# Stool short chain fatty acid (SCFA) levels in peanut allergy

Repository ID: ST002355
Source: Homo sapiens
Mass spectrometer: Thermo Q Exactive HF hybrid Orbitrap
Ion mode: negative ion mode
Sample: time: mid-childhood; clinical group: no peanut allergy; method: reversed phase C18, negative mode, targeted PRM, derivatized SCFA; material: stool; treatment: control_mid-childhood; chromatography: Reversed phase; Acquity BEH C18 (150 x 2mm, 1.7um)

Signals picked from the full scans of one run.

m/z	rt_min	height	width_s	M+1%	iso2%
263.104	5.29	3.5e4	67	-	-
171.957	5.29	2.7e4	10	-	-
190.014	5.29	2.3e4	3	-	-
235.944	5.29	2.2e4	12	-	-
232.935	5.30	2.1e4	6	-	-
254.079	5.31	2.0e4	3	-	-
294.953	5.31	1.9e4	2	-	-
172.072	5.31	3.1e4	12	-	-
205.867	5.31	2.8e4	13	-	-
191.930	5.31	2.5e4	3	-	-
340.116	5.31	2.4e4	4	-	-
197.046	5.31	2.3e4	2	-	-
279.110	5.31	2.1e4	4	-	-
208.934	5.31	2.0e4	2	-	-
320.100	5.32	2.2e4	4	-	-
279.121	5.32	2.0e4	2	-	-
182.093	5.32	1.9e4	4	-	-
258.063	5.32	2.8e4	5	-	-
217.050	5.32	1.8e4	2	-	-
187.073	5.33	2.2e4	3	-	-
191.930	5.33	2.3e4	3	-	-
228.099	5.33	2.0e4	4	-	-
279.074	5.33	2.0e4	1	-	-
334.127	5.33	1.9e4	2	-	-
174.051	5.34	2.3e4	8	-	-
162.019	5.34	1.8e4	4	-	-
321.037	5.34	4.0e4	5	-	-
332.069	5.34	3.5e4	6	-	-
348.095	5.34	2.1e4	2	-	-
393.037	5.34	4.4e4	5	-	-
301.052	5.34	3.8e4	4	-	-
363.004	5.34	2.6e4	3	-	-
296.090	5.34	2.2e4	2	-	-
186.044	5.34	1.8e4	3	-	-
408.001	5.35	4.4e4	4	-	-
315.085	5.35	2.0e4	3	-	-
377.059	5.35	1.9e4	2	-	-
297.121	5.35	1.8e4	3	-	-
399.054	5.35	3.6e4	5	-	-
353.074	5.35	2.3e4	3	-	-
